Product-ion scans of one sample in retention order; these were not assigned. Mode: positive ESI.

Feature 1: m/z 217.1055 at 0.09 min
200.1084=23
200.0780=32
199.0893=13
194.0229=23
193.9830=26
176.0115=100
175.0191=28
173.0714=70
158.0060=30
157.0123=22
155.0629=76
133.9675=20
129.0711=12
98.9724=16

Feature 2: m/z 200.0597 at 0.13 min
195.0452=5
195.0082=16
177.0357=15
176.9939=9
176.0115=6
158.0057=24
139.9944=21
134.9886=13
116.9807=31
98.9707=100
71.9496=8
56.9640=9
54.9860=6

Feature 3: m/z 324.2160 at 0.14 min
307.2034=27
289.1968=45
279.1653=36
219.1704=100
219.0929=31
195.0526=38
195.0169=98
177.0517=45
177.0348=32
173.1192=31
158.0098=31
149.0192=41
115.0766=68
59.0531=42

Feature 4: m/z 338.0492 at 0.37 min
321.1872=4
321.1276=5
203.9305=22
201.9330=26
179.0403=12
177.0435=11
132.0761=100
114.8933=7

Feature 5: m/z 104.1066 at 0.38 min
60.0804=100
59.0723=6
58.0647=60

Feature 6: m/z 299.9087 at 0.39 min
258.9552=7
242.0788=17
201.9619=6
201.9328=100
200.0659=5
187.0031=4
165.0758=7
135.0796=7

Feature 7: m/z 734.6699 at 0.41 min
734.6743=18
684.7883=52
586.8040=100
578.7388=25
488.8276=89
480.7640=16
390.8512=20
332.8951=40
316.9206=30
308.8488=60
292.8735=94
284.8064=14
234.9162=42
136.9383=14

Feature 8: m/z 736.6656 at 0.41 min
736.6688=56
734.8419=27
734.6864=42
684.7798=47
586.8068=100
578.7351=32
540.7118=28
488.8275=65
332.8943=42
316.9202=37
308.8490=79
292.8752=90
284.8057=28
234.9161=48

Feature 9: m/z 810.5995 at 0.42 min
736.6749=90
734.6757=41
684.7934=82
638.6937=46
586.8159=80
562.7620=44
556.6940=44
488.8381=83
332.8957=61
316.9218=40
308.8500=89
294.8733=38
292.8735=100
234.9165=63

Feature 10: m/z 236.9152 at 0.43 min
236.9172=12
230.1150=15
138.9381=100
136.9401=52

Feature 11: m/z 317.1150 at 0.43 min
317.1149=72
295.0139=15
234.9169=20
218.9431=57
136.9402=100

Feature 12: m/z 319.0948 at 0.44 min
319.0959=100
317.1147=49
316.9208=13
295.0135=3
236.9157=7
234.9179=12
220.9415=12
220.9003=3
218.9431=30
138.9382=29
136.9402=24

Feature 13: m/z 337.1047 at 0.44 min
337.1038=69
332.8941=26
319.0927=15
238.9128=6
236.9122=5
234.9171=100
140.9360=4
138.9385=14
136.9402=19

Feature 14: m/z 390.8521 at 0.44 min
337.1854=5
337.1042=100
332.8952=23
319.0962=12
292.8742=31
238.9159=7
236.9174=7
234.9171=66
138.9390=7
136.9409=11
112.8959=16

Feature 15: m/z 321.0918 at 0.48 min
291.1429=54
291.1099=44
291.0924=100
291.0473=21
271.1702=23
271.1336=54
271.1011=51
255.1544=35
255.0965=32
253.1800=20
253.1443=29
253.0922=27
138.9362=32
136.9392=25

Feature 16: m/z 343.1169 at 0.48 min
343.1219=100
321.1336=66
321.0981=59
302.1447=10
291.1442=14
291.0944=41
291.0639=10
290.9082=9
271.1386=15
271.0932=15
261.1203=13
255.0975=16
253.1413=12
136.9367=9

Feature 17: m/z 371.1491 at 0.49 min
343.1772=16
343.1469=64
343.1180=100
321.1357=59
321.0946=51
291.1039=11
291.0894=23
271.1520=12
261.1058=10
253.1124=10
213.0529=13
176.8723=11
114.8968=10
59.0626=9

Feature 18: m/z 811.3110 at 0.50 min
811.3090=10
469.1599=5
453.1668=25
425.1352=100

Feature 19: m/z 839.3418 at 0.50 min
839.3416=23
453.1667=100
425.1356=82

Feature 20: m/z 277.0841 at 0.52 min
277.0816=100
261.1418=2
261.1101=46
244.1619=3
243.1542=2
239.1596=6
239.1363=3
239.1230=4
226.1453=3
200.1321=2
167.1039=2
163.0753=36
157.0492=7
133.0517=2

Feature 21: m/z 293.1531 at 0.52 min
281.1729=14
281.1520=16
281.1288=65
277.0852=100
261.1105=49
228.1295=7
227.1560=9
163.0759=18
151.0720=8
151.0262=53
150.0251=43
149.0227=30
135.0787=42
133.0663=8

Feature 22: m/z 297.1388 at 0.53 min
297.1400=61
293.1531=20
293.1124=13
281.1411=49
281.1136=11
277.1852=11
277.0834=66
261.1095=25
151.0289=14
150.0273=41
149.0229=36
135.0812=9
133.0643=100
59.0614=7

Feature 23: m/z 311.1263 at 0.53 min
311.1273=76
297.2253=21
297.2026=29
297.1438=100
297.1060=23
293.1421=35
281.1474=60
277.0808=89
261.1120=38
237.1117=30
151.0271=24
150.0268=65
149.0235=50
133.0634=68

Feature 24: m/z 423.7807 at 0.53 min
311.1873=49
311.1579=35
311.1216=100
297.2120=66
297.1443=56
297.1212=47
293.2017=52
293.1674=40
293.1019=36
281.1219=54
277.0826=96
261.1028=37
209.1126=51
150.0254=42

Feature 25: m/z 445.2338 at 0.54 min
445.2328=100
441.3107=3
441.2369=4
441.1917=24
441.1340=32
311.1766=5
311.1245=6
297.2292=3
297.1367=7
281.1425=3
277.0859=6
261.1102=4
194.1168=9
59.0624=56

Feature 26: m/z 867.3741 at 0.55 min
867.3732=37
455.0636=12
454.8822=21
454.7222=26
454.3949=30
454.2544=9
454.0580=20
453.1669=100
451.7302=7

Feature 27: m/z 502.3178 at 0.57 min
502.3167=100
473.2661=37
437.1939=7
88.1131=46

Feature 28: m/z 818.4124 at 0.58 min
818.4124=30
502.3157=59
473.2634=5
432.2378=73
415.2116=100
404.2065=22
387.1799=27
281.1367=6
119.0853=10

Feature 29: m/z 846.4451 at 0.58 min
846.4420=39
432.2375=56
415.2108=100
397.2007=5
295.1173=5
281.1379=16
135.0798=6
119.0851=14

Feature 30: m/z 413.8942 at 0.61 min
397.1972=13
372.2428=100
356.2096=16

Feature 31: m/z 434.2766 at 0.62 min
417.2179=100
416.2135=4
415.2115=8
283.1435=8
282.1419=6
137.0856=5
136.0832=12
135.0799=17
121.0918=8
120.0883=28
119.0850=39

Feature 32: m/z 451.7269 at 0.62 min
434.2453=13
417.2189=100
283.1437=6
282.1409=4
136.0821=8
135.0800=10
120.0881=8
119.0847=12

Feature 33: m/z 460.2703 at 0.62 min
460.2657=54
443.2047=14
434.2440=14
417.2168=100
415.2078=18
283.1440=5
282.1414=4
281.1368=4
135.0796=11
119.0849=38

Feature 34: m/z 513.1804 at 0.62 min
513.1826=100
488.3034=50
471.1732=17
460.2676=45
453.1559=8
443.2072=14
434.2457=13
417.2171=90
415.2104=20
379.1019=4
281.1360=4
277.0723=6
185.0114=4
124.9904=7

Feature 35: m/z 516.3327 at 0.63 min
516.3301=92
513.1785=95
488.3028=34
471.1737=15
460.2721=23
453.1638=12
443.2015=6
434.2521=5
417.2166=40
415.2092=13
379.1089=6
277.0746=4
102.1276=100

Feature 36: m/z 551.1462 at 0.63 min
551.1379=11
516.3300=74
513.1768=37
488.2986=10
471.1674=8
460.2690=14
453.1657=100
443.2081=8
417.2205=17
415.2094=9

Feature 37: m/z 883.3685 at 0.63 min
883.3790=9
551.3224=14
551.1335=6
516.3290=27
513.1803=17
488.3011=6
469.1651=8
460.2676=6
453.1676=100
437.1876=5
417.2148=7

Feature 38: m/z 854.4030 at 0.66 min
854.4091=25
453.1668=100
440.2025=15
439.1993=32
438.1962=31
437.1925=17

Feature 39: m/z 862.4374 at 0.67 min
862.4327=23
854.4055=82
453.1665=86
448.2328=14
440.2025=45
439.1973=100
438.1952=94
437.1942=41
432.2366=52
431.2044=21
415.2113=78
297.1331=19
281.1396=5
119.0855=11

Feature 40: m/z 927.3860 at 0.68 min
927.3820=55
867.3620=20
862.4348=7
854.4108=11
513.1795=100
513.1201=5
453.1642=20
439.1985=8
438.1970=7
437.1941=6
432.2374=11
431.2069=6
415.2107=24

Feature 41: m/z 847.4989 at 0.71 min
433.2423=44
432.2377=44
416.2155=100
415.2110=95
282.1417=5
281.1383=10
135.0801=4
120.0885=4
119.0853=13

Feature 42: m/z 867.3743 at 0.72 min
867.3716=33
455.0639=8
454.8823=14
454.7218=16
454.3945=17
454.2518=5
454.0581=12
453.1665=100
451.7296=5

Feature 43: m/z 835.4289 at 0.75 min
835.4215=48
453.1652=7
447.2036=19
439.2303=5
437.1923=53
421.2198=100
337.1035=6

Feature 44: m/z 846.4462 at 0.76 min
846.4427=31
432.2381=43
415.2115=100
281.1389=14
135.0805=5
119.0857=13

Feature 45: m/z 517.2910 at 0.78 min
517.2881=5
510.2396=21
493.2078=100
451.1619=98
433.1562=19
429.2258=19
415.2152=13
395.1041=30
387.1916=15
377.0898=11
369.1805=5
331.1323=30
313.1169=6
102.1265=6

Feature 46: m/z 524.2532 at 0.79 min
524.2570=16
517.3194=5
507.2258=5
493.2093=16
451.1629=100
433.1508=9
395.1004=17
387.1925=9
377.0886=6
331.1276=14

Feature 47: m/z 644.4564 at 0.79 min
644.4550=27
524.2583=8
451.1632=51
433.1548=5
395.0999=9
387.1939=5
331.1325=7
230.2470=100

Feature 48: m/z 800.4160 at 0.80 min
800.4127=15
644.4537=40
524.2586=5
451.1648=24
432.2335=28
415.2101=96
386.2079=35
369.1824=57
313.1198=10
281.1394=7
230.2473=100
119.0851=12

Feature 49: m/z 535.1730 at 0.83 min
535.1687=20
522.2380=11
487.2812=5
475.1483=13
453.1673=85
449.1494=100
437.1938=7
393.0851=41
337.0225=11
260.9917=5

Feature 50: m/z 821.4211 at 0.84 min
535.3240=11
535.1686=8
475.1496=6
453.1682=100
449.1485=17
437.1941=53
407.1830=41
407.1326=5
393.0866=5

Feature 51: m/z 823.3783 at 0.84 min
823.3805=39
821.3867=17
455.1687=9
454.1705=4
453.1686=56
437.1947=100
409.1759=20
407.1823=33

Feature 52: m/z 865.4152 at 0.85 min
865.4037=26
823.3751=51
821.3837=10
455.1681=10
454.1714=5
453.1667=55
451.2098=57
451.1495=14
439.2018=4
438.1973=6
437.1941=100
409.1748=23
408.1856=5
407.1855=7

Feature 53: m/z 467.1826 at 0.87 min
467.1843=21
449.1487=12
438.1973=100
435.1568=12
393.0886=12
337.0231=6

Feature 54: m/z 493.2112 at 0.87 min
493.2146=18
467.1833=36
451.1662=19
449.1469=11
438.1963=100
435.1602=13
395.1026=8
393.0895=9
337.0294=7
331.1302=5

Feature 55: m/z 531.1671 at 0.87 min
531.1650=83
493.2910=8
493.2196=33
489.1163=8
467.1826=34
451.1656=32
449.1475=12
438.1953=100
435.1592=13
433.1576=6
395.1011=10
393.0846=10
337.0230=6
331.1333=13

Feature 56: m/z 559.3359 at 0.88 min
559.3378=50
542.4035=9
531.1680=100
493.2970=10
493.2180=22
489.1273=13
467.1819=33
451.1627=30
438.1963=97
395.1017=11
393.0815=11
387.2007=9
331.1300=11
59.0621=13

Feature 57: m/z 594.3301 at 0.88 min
594.3283=100
559.4271=29
559.3428=45
559.2148=8
538.2622=8
531.3668=6
531.1669=75
493.2159=19
489.1115=12
467.1800=31
451.1646=22
438.2005=56
393.0905=7
88.1127=14

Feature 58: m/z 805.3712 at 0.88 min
805.3718=25
594.3275=64
559.4232=8
559.3394=23
531.1663=36
493.2985=5
493.2108=8
489.1190=5
467.1721=5
451.1611=6
438.1958=26
437.1920=100
391.1931=9
391.1675=6

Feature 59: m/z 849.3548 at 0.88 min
805.3982=9
805.3689=14
594.3317=28
559.3422=10
531.1681=16
493.2096=4
453.1673=12
438.1996=10
437.1945=100
435.1587=81
417.2188=6
416.2145=5
391.1774=12

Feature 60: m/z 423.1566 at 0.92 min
423.1561=100
406.1577=4
401.2062=12
399.2354=3
399.1976=11
385.2960=2
381.1106=13
349.0957=2
343.1298=15
304.2996=6
301.1346=2
287.0685=3
251.1252=6
227.0470=2

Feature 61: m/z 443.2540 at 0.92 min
443.2538=24
423.1572=100
401.2112=7
399.1937=10
381.1098=8
343.1280=11
119.0857=6
59.0624=29

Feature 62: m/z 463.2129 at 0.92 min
463.2133=24
443.2572=37
443.1155=9
423.1542=100
406.1648=5
401.2026=6
399.1896=7
381.1067=5
350.0988=5
343.1259=8
147.1163=4
59.0626=18

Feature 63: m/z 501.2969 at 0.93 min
501.2955=13
495.2160=63
478.3224=100
434.2581=7

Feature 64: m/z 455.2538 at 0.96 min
455.2541=100
439.2433=13
439.1987=21
430.2502=7
413.1917=3
385.2036=2
261.1123=8
251.1270=6
59.0629=42

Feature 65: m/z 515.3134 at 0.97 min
515.3115=100
455.2551=30
455.1656=22
439.2467=2
439.1996=3
59.0630=19

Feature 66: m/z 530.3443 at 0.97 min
530.3467=11
515.3137=100
455.2538=11
455.1685=8

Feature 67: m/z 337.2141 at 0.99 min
337.2167=38
321.2403=100
133.0652=9
59.0627=35

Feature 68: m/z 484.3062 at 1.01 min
484.3068=31
467.3475=8
407.1800=100
365.1373=69
337.2168=5
327.2005=10
321.2391=6
133.0858=5
88.1128=21

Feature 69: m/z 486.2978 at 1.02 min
486.2972=91
484.3820=82
484.3083=67
484.2344=6
469.2578=15
467.3582=30
407.2808=7
407.1841=100
365.1363=64
327.1986=16
321.2346=8
173.1358=6
119.0866=7
88.1123=31

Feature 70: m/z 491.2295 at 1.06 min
491.2340=22
457.2794=100
457.1645=6
440.2631=5
355.2148=9
313.1445=28
161.1318=18
156.1379=5
59.0628=7

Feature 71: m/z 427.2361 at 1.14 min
427.2305=32
399.3408=7
399.3157=10
399.2515=100
399.2038=20
351.1025=23
335.1243=33
317.1140=20
301.1418=18
300.2598=8
299.1591=37
199.0724=24
119.0845=7
59.0634=22

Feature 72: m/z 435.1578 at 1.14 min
427.2281=58
418.2357=10
399.3262=17
399.2505=100
399.2106=36
351.0960=22
335.1268=41
317.1214=26
317.1069=8
313.1400=10
301.1389=27
299.1595=46
199.0715=23
119.0836=10

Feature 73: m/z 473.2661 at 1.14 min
473.2639=100
435.1548=45
427.2334=5
399.3239=2
399.2472=13
399.2105=4
351.0991=3
335.1280=4
317.1161=3
301.1438=2
299.1604=3
59.0629=49

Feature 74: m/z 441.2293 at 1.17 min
441.2254=6
423.3301=12
397.2024=100
263.1277=18
207.0997=19
133.0865=5
119.0845=7
59.0625=9

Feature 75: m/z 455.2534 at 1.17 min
455.2571=14
448.3441=100
397.2021=19
59.0624=26

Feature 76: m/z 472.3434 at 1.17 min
472.3427=43
455.2478=37
455.1701=20
448.3421=100
397.2026=16
119.0853=14

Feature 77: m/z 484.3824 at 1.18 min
484.3897=24
472.3444=61
467.3619=9
455.2512=47
455.1717=12
448.3412=100
441.3297=4
423.3357=5
397.1988=17
88.1128=8

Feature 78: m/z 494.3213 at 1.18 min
494.3219=27
484.3861=24
472.3436=60
467.3604=12
467.3354=6
455.3809=7
455.2461=40
455.1760=20
448.3433=100
423.3294=5
397.2002=17
184.0735=12
133.0868=5

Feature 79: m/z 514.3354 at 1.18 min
494.3255=49
494.2549=13
494.2258=9
484.3847=28
472.3469=71
467.3580=21
456.2923=41
455.2464=70
455.1703=23
448.3466=100
440.3614=16
397.2066=11
184.0729=18
156.1375=13

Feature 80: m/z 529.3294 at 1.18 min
529.3310=94
514.3126=57
494.3251=52
484.3791=28
472.3446=68
467.3476=14
456.2879=61
455.2513=41
455.1681=14
448.3460=100
397.2105=22
184.0726=16
156.1361=15
59.0630=41

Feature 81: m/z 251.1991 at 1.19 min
195.1322=19
191.1810=100
149.0581=28
149.0228=58
135.1135=5
134.0737=5
133.0730=10
123.1176=8
121.1084=5
121.0283=52
95.0835=11
59.0643=16
59.0519=74

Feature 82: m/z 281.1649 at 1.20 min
281.1636=11
272.2587=65
272.1564=6
255.2335=14
251.1930=9
251.0507=7
212.2352=41
207.0890=15
206.0885=6
191.1861=5
151.0279=100
150.0265=72
149.0234=58

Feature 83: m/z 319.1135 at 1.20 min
319.1103=9
281.2442=7
281.1604=13
272.2597=61
272.1619=7
255.2334=15
251.1997=8
239.1566=6
212.2385=29
207.0927=11
206.0923=8
151.0273=100
150.0250=75
149.0224=56

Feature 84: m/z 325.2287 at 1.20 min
325.2268=100
319.2247=14
319.1835=17
319.1655=34
281.2527=14
281.1623=16
272.2576=56
255.2309=18
212.2403=42
207.0884=14
176.1068=44
151.0281=77
150.0265=44
149.0216=31

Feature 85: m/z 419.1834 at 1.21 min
419.1830=100
391.2952=12
391.2458=11
391.1807=8
391.1434=7
325.2278=48
319.1678=16
279.1575=6
272.2572=17
212.2343=10
176.1058=24
167.0351=10
150.0348=6
149.0220=83

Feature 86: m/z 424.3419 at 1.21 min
424.3432=57
419.1813=100
407.3469=5
391.2814=18
391.2476=6
325.2734=4
325.2272=29
319.1656=6
319.1180=4
272.2539=9
239.1449=6
212.2338=7
176.1017=8
149.0230=24

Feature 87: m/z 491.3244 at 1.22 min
491.3213=100
488.3048=15
471.2733=19
424.3409=25
424.2932=4
419.1809=34
415.2108=30
391.2824=5
325.2264=7
319.1684=4
295.1167=3
281.1480=6
184.0737=18
135.0802=7

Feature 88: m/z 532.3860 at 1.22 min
532.3785=8
499.2757=9
491.3239=100
488.3661=6
488.2913=7
471.2676=18
424.3460=22
419.1835=28
415.2138=21
281.1337=4
184.0721=13

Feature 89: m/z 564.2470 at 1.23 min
564.2502=16
547.2638=6
544.4192=4
544.3405=100
526.3312=5
503.1847=8
491.3239=25
471.2769=5
419.1796=5
415.2094=5
413.1971=11
279.1224=4
184.0726=81
133.0641=14

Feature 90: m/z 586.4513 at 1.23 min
586.4545=39
564.2515=21
547.2700=8
544.4343=7
544.3354=100
526.3369=7
503.1867=17
491.3262=21
415.2534=6
413.1961=20
279.1234=6
184.0734=37
133.0831=10
133.0645=8

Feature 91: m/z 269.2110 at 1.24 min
252.1989=100
192.1830=70
186.9866=23
143.0466=40
137.1332=49
135.1274=20
135.1115=15
127.0883=19
124.0768=37
123.1212=19
119.0891=18
90.0973=24
71.0550=28
69.0711=56

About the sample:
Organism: Mus musculus
Material: retinal tissue
Genotype: Abca1/Abcg1 double knockout, cone specific
Time: 1 year old
Project: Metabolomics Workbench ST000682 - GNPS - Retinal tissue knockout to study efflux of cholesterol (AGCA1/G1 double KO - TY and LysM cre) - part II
